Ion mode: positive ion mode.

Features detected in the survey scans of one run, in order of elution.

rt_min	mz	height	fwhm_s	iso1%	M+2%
5.70	760.581	5.0e3	23	-	-
5.71	241.175	4.2e3	3	-	-
5.71	125.084	3.8e3	35	-	-
5.71	218.151	5.2e3	32	-	-
5.71	73.532	5.1e3	112	-	-
5.72	322.270	2.1e4	3	16	-
5.72	284.292	1.2e4	3	-	-
5.72	264.268	8.5e3	3	-	-
5.72	252.269	1.1e4	3	21	-
5.73	302.303	3.9e3	3	-	-
5.74	149.058	1.1e4	3	-	-
5.74	290.141	9.3e3	4	15	-
5.74	256.954	3.8e3	4	-	-
5.74	282.903	3.8e3	18	-	-
5.75	255.945	1.1e4	11	-	-
5.75	445.337	4.7e3	4	32	-
5.75	354.282	4.2e3	15	-	-
5.76	416.337	1.2e4	3	24	-
5.76	512.333	6.3e3	3	25	-
5.77	374.322	4.9e3	3	-	-
5.77	474.254	3.7e3	3	32	-
5.77	410.266	6.4e3	3	30	-
5.77	126.990	5.0e3	8	-	-
5.78	242.285	1.2e4	3	20	-
5.78	245.615	5.1e3	4	-	-
5.78	447.180	4.8e3	3	-	-
5.79	605.549	6.9e3	30	-	-
5.79	760.580	5.5e3	8	-	-
5.80	513.297	4.3e3	3	68	-
5.80	308.615	1.4e4	4	33	-
5.80	258.650	1.0e4	2	40	-
5.80	275.644	8.7e3	9	27	-
5.80	595.265	8.0e3	5	28	-
5.80	317.109	5.4e3	4	47	-
5.81	578.275	2.6e4	5	26	7
5.81	517.307	1.2e4	4	-	-
5.81	300.627	6.0e3	3	-	-
5.81	476.308	5.9e3	3	-	-
5.81	532.275	4.1e3	3	26	-
5.81	258.278	1.2e4	3	16	-
5.82	304.298	2.1e4	3	23	-
5.83	260.638	6.0e3	3	-	-
5.83	255.193	3.0e4	3	-	-
5.83	482.323	2.3e4	3	22	-
5.83	272.933	7.7e3	6	-	-
5.84	277.239	8.7e3	3	-	-
5.84	322.296	7.2e3	2	19	-
5.84	125.087	3.8e3	2	-	-
5.85	277.236	9.0e3	3	-	-
5.85	256.299	6.2e3	3	-	-
5.85	232.930	6.1e3	4	-	-
5.86	343.245	3.0e4	3	17	-
5.86	321.262	1.6e4	3	-	-
5.86	366.320	4.0e3	3	-	-
5.86	511.156	1.5e4	3	20	-
5.86	285.297	4.5e3	3	-	-
5.87	272.936	7.4e3	2	-	-
5.88	355.207	4.7e3	3	-	-
5.88	437.189	3.8e3	11	-	-
5.88	478.292	1.3e4	3	26	-
5.88	415.352	1.1e4	3	24	-
5.89	526.293	9.0e3	3	24	-
5.89	337.273	6.8e3	3	-	-
5.89	258.650	5.3e3	3	-	-
5.90	502.293	1.2e4	3	27	-
5.90	568.337	9.6e3	3	-	-
5.90	361.272	5.2e3	7	31	-
5.90	621.281	4.7e3	3	31	-
5.90	303.647	3.6e3	3	-	-
5.91	604.290	1.1e4	3	28	-
5.91	271.660	6.9e3	4	43	-
5.91	319.196	6.7e3	4	-	-
5.91	296.293	3.6e3	3	-	-
5.91	542.322	2.9e4	3	25	-
5.91	520.575	7.4e3	2	-	-
5.91	240.099	6.4e3	3	-	-
5.91	280.647	3.6e3	2	-	-
5.92	544.338	3.1e4	3	25	5
5.92	291.646	1.1e4	3	30	-
5.92	442.351	9.4e3	4	30	-
5.93	255.942	9.7e3	9	-	-
5.93	291.196	7.5e3	3	-	-
5.93	236.999	4.7e3	7	-	-
5.93	440.276	1.0e4	3	21	-
5.94	272.933	6.6e3	9	-	-
5.94	125.087	4.2e3	3	-	-
5.94	369.350	1.1e4	57	-	-
5.94	115.962	7.2e3	99	-	-
5.94	125.084	4.0e3	11	-	-
5.94	790.554	3.8e3	25	-	-
5.95	126.994	4.4e3	5	-	-
5.95	229.139	4.1e3	14	-	-
5.96	566.277	1.2e4	3	28	-
5.96	269.643	8.6e3	3	23	-
5.96	301.215	4.2e3	5	-	-
5.96	583.264	3.9e3	3	-	-
5.96	504.305	2.6e4	4	23	6
5.96	482.551	1.0e4	2	-	-
5.96	302.615	7.2e3	3	28	-
5.97	398.326	2.6e4	4	26	-
5.98	266.638	1.4e4	3	-	-
5.99	303.648	2.8e4	3	36	-
5.99	460.280	8.2e3	2	28	-
5.99	500.272	1.5e4	3	-	-
5.99	258.626	1.4e4	3	-	-
5.99	497.198	6.2e3	3	21	-
5.99	524.271	4.5e3	3	-	-
5.99	167.549	4.2e3	124	-	-
5.99	361.272	3.7e3	5	-	-
6.00	473.197	1.9e4	3	22	-
6.00	590.320	1.8e4	3	27	6
6.00	457.400	1.1e4	3	28	-
6.00	337.273	9.7e3	4	23	-
6.00	455.186	6.9e3	5	23	-
6.01	518.291	8.9e3	3	58	-
6.01	603.290	5.9e3	5	-	-
6.01	530.290	4.4e3	3	62	-
6.01	659.246	3.8e3	6	-	-
6.01	188.920	1.5e4	1	-	-
6.01	316.055	1.2e4	2	-	-
6.01	273.956	5.0e3	1	-	-
6.02	319.196	8.8e3	3	23	-
6.02	270.639	7.9e3	3	-	-
6.02	643.274	6.8e3	4	-	-
6.02	610.310	4.7e3	3	54	34
6.02	316.608	4.4e3	4	41	-
6.02	507.242	3.9e3	3	-	-
6.02	621.282	3.0e4	3	23	5
6.02	627.298	2.2e4	3	-	-
6.02	459.356	2.0e4	4	26	-
6.02	313.637	1.7e4	4	41	-
6.02	521.985	1.7e4	2	-	-
6.02	551.311	1.5e4	3	-	-
6.02	588.314	1.3e4	4	-	-
6.02	279.092	1.2e4	47	-	-
6.02	628.293	1.1e4	4	25	-
6.02	550.302	1.0e4	3	57	-
6.02	184.073	1.0e4	2	-	-
6.02	531.328	9.8e3	2	78	-
6.02	281.645	9.0e3	4	-	-
6.02	288.635	8.4e3	3	-	-
6.02	279.948	7.3e3	2	-	-
6.02	581.798	6.3e3	3	86	-
6.02	308.623	5.3e3	4	37	-
6.02	798.977	5.1e3	2	91	-
6.02	372.863	5.0e3	3	-	-
6.02	283.657	4.7e3	3	-	-
6.02	589.310	4.4e3	2	-	-
6.02	619.255	4.3e3	4	-	-
6.02	287.633	4.1e3	4	-	-
6.02	642.246	4.1e3	3	-	-
6.03	330.120	1.4e4	5	60	-
6.03	240.099	7.8e3	4	-	-
6.03	626.272	6.1e3	3	-	-
6.03	281.154	5.2e3	1	-	-
6.03	689.252	4.1e3	4	53	-
6.04	327.079	5.0e3	4	-	-
6.05	431.188	4.3e3	5	-	-
6.05	237.619	4.1e3	4	-	-
6.07	627.533	4.2e3	14	-	-
6.07	236.999	4.1e3	21	-	-
6.08	330.336	1.4e4	3	21	-
6.09	386.326	3.7e3	3	33	-
6.09	448.342	7.0e3	3	30	-
6.10	61.008	7.5e3	106	-	-
6.10	126.994	4.3e3	6	-	-
6.10	217.104	3.7e3	14	-	-
6.11	81.521	2.1e4	102	-	-
6.11	466.293	5.6e3	3	-	-
6.11	229.143	4.0e3	9	-	-
6.11	255.945	1.0e4	21	-	-
6.11	425.345	9.4e3	2	-	-
6.11	282.903	3.9e3	3	-	-
6.12	184.003	1.0e4	6	-	-
6.12	231.618	4.3e3	2	-	-
6.12	468.342	4.2e3	2	-	-
6.12	332.332	3.6e3	3	-	-
6.12	235.169	1.1e4	3	-	-
6.12	229.139	3.8e3	3	-	-
6.13	273.646	1.4e4	4	-	-
6.13	371.265	4.1e3	30	-	-
6.13	298.347	3.7e3	3	-	-
6.13	528.310	5.7e3	3	28	-
6.14	449.198	9.2e3	4	19	-
6.14	466.325	6.2e3	3	-	-
6.14	246.623	1.9e4	3	-	-
6.14	476.275	1.4e4	3	29	-
6.14	492.239	1.1e4	3	21	-
6.14	449.194	9.4e3	3	19	-
6.14	268.301	6.0e3	3	-	-
6.14	247.128	4.1e3	4	-	-
6.14	231.904	4.0e3	2	-	-
6.14	452.277	3.7e3	3	-	-
6.15	476.269	1.5e4	3	-	-
6.15	530.320	1.0e4	4	29	-
6.15	304.655	9.9e3	3	36	-
6.16	592.334	8.4e3	3	32	-
6.16	494.289	8.2e3	1	50	-
6.16	279.233	2.5e4	5	-	-
6.16	259.658	8.8e3	2	-	-
